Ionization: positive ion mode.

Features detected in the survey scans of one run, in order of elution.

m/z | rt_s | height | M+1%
660.645 | 934 | 2.9e1 | 66
605.592 | 934 | 2.7e1 | -
546.512 | 934 | 2.5e1 | -
532.496 | 934 | 1.8e1 | -
927.253 | 934 | 1.8e1 | -
224.993 | 934 | 1.0e1 | -
542.566 | 935 | 2.0e1 | -
525.533 | 935 | 1.7e1 | -
110.523 | 935 | 1.4e1 | -
596.613 | 935 | 4.0e1 | -
523.518 | 935 | 3.4e1 | -
518.478 | 935 | 2.2e1 | -
652.669 | 935 | 2.0e1 | -
533.495 | 935 | 1.6e1 | -
256.922 | 935 | 1.3e1 | -
244.888 | 935 | 1.2e1 | -
608.622 | 936 | 4.1e1 | -
497.479 | 936 | 2.3e1 | -
693.722 | 936 | 1.1e1 | -
886.558 | 936 | 2.7e1 | -
535.506 | 936 | 2.5e1 | -
621.611 | 936 | 2.5e1 | -
633.612 | 936 | 2.1e1 | -
629.578 | 936 | 2.0e1 | -
613.553 | 936 | 2.0e1 | -
466.440 | 936 | 1.9e1 | -
136.024 | 936 | 1.6e1 | -
468.438 | 936 | 1.4e1 | -
679.705 | 936 | 1.4e1 | -
606.606 | 937 | 4.8e1 | -
512.519 | 937 | 3.3e1 | -
581.600 | 937 | 2.8e1 | -
484.405 | 937 | 2.2e1 | -
688.679 | 937 | 2.0e1 | -
167.993 | 937 | 1.7e1 | -
643.609 | 937 | 1.2e1 | -
473.358 | 937 | 1.0e1 | -
588.553 | 937 | 3.1e1 | -
584.531 | 937 | 2.1e1 | -
626.586 | 937 | 2.0e1 | -
558.514 | 937 | 1.7e1 | -
675.661 | 937 | 1.6e1 | -
704.712 | 937 | 1.5e1 | -
638.639 | 938 | 3.6e1 | -
508.495 | 938 | 3.6e1 | -
512.527 | 938 | 3.3e1 | -
581.591 | 938 | 2.9e1 | -
567.581 | 938 | 2.7e1 | -
623.634 | 938 | 2.3e1 | -
598.639 | 938 | 2.2e1 | -
451.792 | 938 | 1.0e1 | -
486.277 | 938 | 1.0e1 | -
103.957 | 938 | 1.8e1 | -
136.027 | 938 | 1.6e1 | -
357.272 | 938 | 1.6e1 | -
619.442 | 938 | 1.5e1 | -
522.510 | 939 | 4.6e1 | -
496.494 | 939 | 3.5e1 | -
664.679 | 939 | 3.1e1 | 64
284.916 | 939 | 2.8e1 | -
453.800 | 939 | 2.7e1 | -
655.620 | 939 | 1.1e1 | -
588.560 | 939 | 4.6e1 | -
610.627 | 939 | 4.0e1 | -
614.568 | 939 | 3.2e1 | -
666.688 | 939 | 2.8e1 | -
486.262 | 939 | 1.7e1 | -
114.017 | 939 | 1.7e1 | -
514.550 | 939 | 1.5e1 | -
273.177 | 939 | 1.4e1 | -
145.960 | 940 | 3.3e1 | -
628.583 | 940 | 3.0e1 | -
101.013 | 940 | 2.6e1 | -
575.525 | 940 | 2.6e1 | -
619.605 | 940 | 2.4e1 | -
113.968 | 940 | 2.9e1 | -
245.888 | 940 | 2.8e1 | -
660.656 | 940 | 2.8e1 | -
642.600 | 940 | 2.7e1 | -
182.196 | 940 | 2.0e1 | -
480.460 | 940 | 1.7e1 | -
526.543 | 941 | 3.6e1 | -
553.556 | 941 | 2.7e1 | -
385.361 | 941 | 2.6e1 | -
659.631 | 941 | 1.7e1 | -
156.995 | 941 | 1.7e1 | -
486.774 | 941 | 1.4e1 | -
526.534 | 941 | 3.7e1 | -
512.511 | 941 | 3.4e1 | -
646.634 | 941 | 3.3e1 | -
498.505 | 941 | 3.1e1 | -
625.650 | 941 | 1.5e1 | -
117.964 | 941 | 1.1e1 | -
624.639 | 942 | 4.4e1 | -
539.545 | 942 | 2.6e1 | -
158.966 | 942 | 2.4e1 | -
572.529 | 942 | 2.3e1 | -
692.706 | 942 | 1.7e1 | -
718.744 | 942 | 1.0e1 | -
223.993 | 942 | 4.1e1 | -
